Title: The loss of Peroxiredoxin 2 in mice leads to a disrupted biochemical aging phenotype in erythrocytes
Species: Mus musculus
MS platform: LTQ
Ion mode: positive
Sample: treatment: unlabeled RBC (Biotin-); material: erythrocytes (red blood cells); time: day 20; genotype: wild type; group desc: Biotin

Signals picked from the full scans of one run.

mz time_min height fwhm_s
220.1 3.55 2.7e4 3
430.8 3.55 2.0e4 4
400.0 3.55 1.8e4 2
429.3 3.55 1.8e4 3
305.1 3.55 1.6e4 3
333.8 3.55 1.4e4 2
564.0 3.55 1.4e4 2
282.1 3.55 1.3e4 2
260.0 3.55 1.2e4 5
548.2 3.55 1.2e4 4
431.7 3.55 1.2e4 4
462.1 3.55 1.0e4 2
355.3 3.55 9.3e3 2
457.2 3.55 6.9e3 2
361.9 3.55 6.4e4 2
448.1 3.55 5.9e4 2
596.9 3.55 5.5e4 2
449.1 3.55 4.5e4 2
426.2 3.55 4.4e4 3
316.0 3.55 3.8e4 2
428.2 3.55 3.5e4 2
379.6 3.55 3.4e4 2
314.2 3.55 3.4e4 4
598.9 3.55 2.4e4 2
613.1 3.55 1.6e4 4
330.9 3.55 1.6e4 5
603.3 3.55 1.1e4 3
363.2 3.55 1.1e4 4
583.3 3.55 1.0e4 4
451.9 3.55 1.0e4 4
514.1 3.55 8.8e3 2
320.2 3.55 8.2e3 4
386.4 3.55 7.6e3 4
594.9 3.56 6.4e4 2
444.9 3.56 6.1e4 3
219.1 3.56 5.7e4 3
415.1 3.56 5.4e4 3
377.2 3.56 5.1e4 3
596.0 3.56 4.7e4 2
610.8 3.56 4.1e4 2
